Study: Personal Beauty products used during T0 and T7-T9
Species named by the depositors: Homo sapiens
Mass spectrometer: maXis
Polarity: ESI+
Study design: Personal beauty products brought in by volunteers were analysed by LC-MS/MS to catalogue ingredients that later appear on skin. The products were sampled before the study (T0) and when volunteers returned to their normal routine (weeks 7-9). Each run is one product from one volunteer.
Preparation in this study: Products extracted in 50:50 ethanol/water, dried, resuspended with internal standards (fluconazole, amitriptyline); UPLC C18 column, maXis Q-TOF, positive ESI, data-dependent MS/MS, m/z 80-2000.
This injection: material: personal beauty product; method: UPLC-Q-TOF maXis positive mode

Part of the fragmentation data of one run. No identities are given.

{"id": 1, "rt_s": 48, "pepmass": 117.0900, "mzs": [82.118, 99.046, 99.944], "intensities": [1000, 483, 533]}

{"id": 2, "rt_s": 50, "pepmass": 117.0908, "mzs": [77.062, 105.037, 114.043, 117.088], "intensities": [617, 469, 452, 1000]}

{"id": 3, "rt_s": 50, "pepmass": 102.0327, "mzs": [79.015, 80.022, 83.050, 88.021, 97.028, 100.023], "intensities": [573, 534, 588, 641, 1000, 580]}

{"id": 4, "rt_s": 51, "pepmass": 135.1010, "mzs": [77.059, 113.956, 114.045, 115.005, 116.974, 117.088, 118.091, 135.098], "intensities": [529, 412, 445, 395, 101, 1000, 294, 513]}

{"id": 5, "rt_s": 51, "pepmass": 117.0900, "mzs": [87.041, 117.093], "intensities": [1000, 1000]}

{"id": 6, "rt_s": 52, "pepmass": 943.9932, "mzs": [157.078, 363.095, 374.753, 503.967, 638.037, 658.057, 659.047, 698.100, 732.849, 739.402, 802.780, 940.972, 943.983], "intensities": [398, 352, 259, 565, 454, 167, 315, 426, 296, 259, 204, 444, 1000]}

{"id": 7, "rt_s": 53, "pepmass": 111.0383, "mzs": [90.010, 96.008, 97.030], "intensities": [1000, 732, 659]}

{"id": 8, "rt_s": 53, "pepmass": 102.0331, "mzs": [79.018, 88.021, 97.024, 100.025], "intensities": [292, 1000, 232, 45]}

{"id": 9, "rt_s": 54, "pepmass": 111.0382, "mzs": [87.003, 88.003, 99.010, 99.123, 102.033, 111.042], "intensities": [1000, 500, 715, 123, 554, 392]}

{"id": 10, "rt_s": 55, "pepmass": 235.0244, "mzs": [117.935, 130.974, 131.950, 146.979, 148.982, 157.079, 179.105, 189.025, 191.080, 193.061, 207.030, 207.057, 209.035, 209.071, 210.951, 211.960, 214.116, 216.982, 217.099, 219.057, 219.107, 235.025], "intensities": [280, 256, 256, 232, 238, 327, 137, 322, 244, 54, 1000, 280, 250, 322, 268, 202, 292, 208, 322, 280, 315, 565]}

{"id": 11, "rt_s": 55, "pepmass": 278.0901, "mzs": [155.145, 157.049, 157.079, 173.041, 179.087, 191.059, 202.072, 202.873, 207.045, 209.067, 219.055, 220.047, 224.997, 236.022, 236.061, 237.057, 237.098, 239.923], "intensities": [242, 258, 242, 139, 135, 324, 225, 291, 164, 406, 537, 209, 213, 213, 197, 1000, 53, 90]}

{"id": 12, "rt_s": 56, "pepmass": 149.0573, "mzs": [84.956, 87.027, 105.040, 114.040, 128.053, 130.000, 135.911, 149.057], "intensities": [403, 532, 1000, 564, 581, 48, 266, 210]}

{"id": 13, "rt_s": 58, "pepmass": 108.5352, "mzs": [86.002, 87.004, 88.408, 89.507, 98.511, 98.607, 98.743, 99.158, 106.596], "intensities": [465, 449, 394, 480, 1000, 150, 181, 449, 47]}

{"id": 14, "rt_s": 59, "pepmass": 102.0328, "mzs": [88.023, 90.282, 90.526, 94.607, 99.533, 100.029], "intensities": [552, 344, 409, 39, 1000, 461]}

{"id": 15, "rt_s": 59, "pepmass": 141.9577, "mzs": [88.936, 111.038, 116.961, 118.959], "intensities": [1000, 339, 822, 911]}

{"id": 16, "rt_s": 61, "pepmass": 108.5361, "mzs": [87.002, 89.961, 96.010, 98.015], "intensities": [1000, 769, 859, 872]}

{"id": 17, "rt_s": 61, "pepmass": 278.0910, "mzs": [91.052, 115.008, 157.049, 157.077, 165.008, 170.950, 172.140, 189.015, 189.041, 191.067, 204.069, 206.102, 209.068, 214.238, 219.053, 219.093, 220.068, 236.022, 237.066, 241.008, 252.029], "intensities": [407, 550, 350, 464, 243, 236, 336, 286, 257, 464, 186, 329, 350, 264, 1000, 407, 407, 386, 721, 500, 579]}

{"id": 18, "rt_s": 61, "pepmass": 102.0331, "mzs": [81.879, 84.956, 88.022, 89.025, 97.026], "intensities": [210, 313, 323, 294, 1000]}

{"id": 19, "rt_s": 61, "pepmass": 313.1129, "mzs": [142.975, 149.065, 149.091, 171.025, 174.049, 197.028, 203.000, 214.055, 215.034, 235.109, 236.917, 255.071, 270.248, 293.155, 311.116, 313.110], "intensities": [391, 365, 244, 77, 397, 327, 423, 333, 1000, 263, 647, 776, 269, 353, 179, 244]}

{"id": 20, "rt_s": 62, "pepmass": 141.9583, "mzs": [79.049, 81.071, 95.085, 114.975, 125.092, 131.977], "intensities": [241, 1000, 811, 535, 621, 724]}

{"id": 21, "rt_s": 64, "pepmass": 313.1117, "mzs": [77.083, 99.115, 142.984, 149.060, 154.978, 158.989, 169.200, 171.012, 177.128, 187.110, 214.034, 215.046, 253.299, 255.074, 269.144, 293.163, 313.112], "intensities": [282, 267, 272, 523, 297, 92, 220, 251, 231, 210, 220, 472, 272, 267, 31, 195, 1000]}

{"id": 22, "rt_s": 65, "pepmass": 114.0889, "mzs": [95.048, 97.026, 97.065, 103.048, 114.090], "intensities": [224, 251, 411, 393, 1000]}

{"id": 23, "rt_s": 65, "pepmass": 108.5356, "mzs": [87.004, 91.963, 97.510, 98.512, 98.769, 99.115], "intensities": [213, 267, 202, 1000, 130, 94]}

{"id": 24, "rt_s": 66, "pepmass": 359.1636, "mzs": [157.093, 158.084, 197.006, 205.016, 207.028, 209.029, 210.974, 211.922, 213.064, 224.865, 224.993, 228.120, 298.277, 313.199, 355.202, 356.905], "intensities": [1000, 500, 137, 444, 363, 347, 306, 48, 468, 597, 339, 210, 427, 306, 258, 226]}

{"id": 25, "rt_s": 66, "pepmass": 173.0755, "mzs": [104.007, 139.142, 154.073, 156.072, 156.129, 173.076], "intensities": [328, 622, 597, 370, 269, 1000]}

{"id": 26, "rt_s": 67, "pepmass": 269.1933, "mzs": [109.100, 117.089, 117.110, 135.099, 135.138, 137.135, 154.074, 157.079, 206.890, 208.027, 211.196, 225.145, 245.024, 248.221, 267.168, 269.193], "intensities": [199, 184, 277, 1000, 98, 160, 188, 164, 125, 191, 125, 250, 152, 254, 168, 238]}

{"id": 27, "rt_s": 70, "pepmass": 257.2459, "mzs": [113.128, 123.094, 133.057, 159.134, 199.093, 211.064, 215.147, 228.154, 235.140, 236.031, 239.141, 257.243], "intensities": [398, 203, 381, 517, 551, 390, 602, 458, 449, 263, 356, 1000]}

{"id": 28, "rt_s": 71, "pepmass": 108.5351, "mzs": [89.503, 98.013, 98.511, 99.497, 100.107, 100.240], "intensities": [368, 444, 1000, 173, 368, 391]}

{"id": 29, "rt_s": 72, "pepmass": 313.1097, "mzs": [95.045, 99.111, 149.055, 149.956, 152.008, 156.995, 167.974, 182.987, 197.020, 209.078, 215.044, 227.998, 247.083, 254.129, 255.071, 256.018, 257.062, 273.079, 283.087, 289.979, 293.153, 294.165], "intensities": [398, 551, 1000, 178, 432, 407, 364, 483, 407, 534, 703, 254, 483, 169, 542, 212, 483, 500, 314, 593, 381, 356]}

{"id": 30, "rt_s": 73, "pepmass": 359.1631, "mzs": [76.064, 117.095, 119.130, 156.059, 157.082, 157.164, 157.191, 158.088, 163.072, 164.077, 186.996, 197.037, 207.034, 223.050, 224.992, 226.990, 241.060, 242.052, 250.104, 273.049, 276.020, 277.181, 314.985, 315.137, 318.065, 323.110, 357.082], "intensities": [35, 357, 310, 140, 1000, 111, 216, 199, 327, 292, 94, 246, 216, 246, 567, 240, 275, 199, 170, 392, 117, 240, 222, 246, 251, 164, 374]}

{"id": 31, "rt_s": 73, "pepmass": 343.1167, "mzs": [130.981, 157.084, 164.906, 173.049, 191.052, 191.935, 197.026, 209.022, 209.069, 227.035, 229.031, 257.135, 259.049, 269.242, 278.855, 307.140, 308.153, 325.222, 341.261, 343.113], "intensities": [416, 487, 301, 637, 991, 203, 487, 416, 434, 345, 496, 301, 265, 398, 53, 1000, 230, 549, 398, 478]}

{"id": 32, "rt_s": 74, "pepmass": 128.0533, "mzs": [80.994, 87.078, 96.032, 105.034, 108.041, 114.044, 114.060, 115.002], "intensities": [394, 394, 582, 558, 377, 1000, 475, 508]}

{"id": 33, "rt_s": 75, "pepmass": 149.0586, "mzs": [105.037, 105.056, 117.047, 117.097, 117.157, 126.003, 126.056, 128.046, 133.013], "intensities": [922, 969, 875, 328, 312, 234, 1000, 875, 391]}

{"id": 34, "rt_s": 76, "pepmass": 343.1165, "mzs": [157.083, 163.073, 167.135, 171.038, 191.063, 205.033, 207.057, 209.070, 211.014, 227.030, 228.039, 229.028, 249.105, 286.099, 291.202, 301.162, 305.121, 307.138, 307.184, 308.139, 314.964, 343.120], "intensities": [1000, 374, 81, 350, 390, 398, 276, 398, 211, 423, 301, 390, 528, 390, 350, 398, 415, 293, 439, 382, 333, 382]}

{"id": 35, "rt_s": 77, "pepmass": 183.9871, "mzs": [113.961, 115.979, 117.035, 137.986, 139.983, 141.959, 142.080, 142.958, 154.072, 155.075, 156.073, 156.139, 159.966, 160.968, 161.968, 167.142, 177.984], "intensities": [300, 131, 121, 199, 178, 377, 67, 199, 226, 81, 175, 478, 1000, 111, 192, 64, 202]}

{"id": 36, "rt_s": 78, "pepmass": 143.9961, "mzs": [84.960, 96.592, 125.985], "intensities": [305, 84, 1000]}

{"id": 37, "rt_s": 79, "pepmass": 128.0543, "mzs": [83.088, 86.056, 88.020, 99.000, 105.040, 110.057, 114.044, 117.927], "intensities": [670, 211, 147, 1000, 651, 431, 752, 202]}

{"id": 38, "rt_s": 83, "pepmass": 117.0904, "mzs": [116.972], "intensities": [1000]}

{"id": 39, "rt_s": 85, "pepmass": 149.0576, "mzs": [87.045, 96.034, 117.050, 117.963, 133.020], "intensities": [791, 955, 1000, 687, 418]}

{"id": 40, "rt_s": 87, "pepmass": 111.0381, "mzs": [79.017, 87.001, 88.022, 99.952, 100.031, 102.029, 109.029, 111.035], "intensities": [446, 876, 1000, 215, 661, 521, 471, 620]}
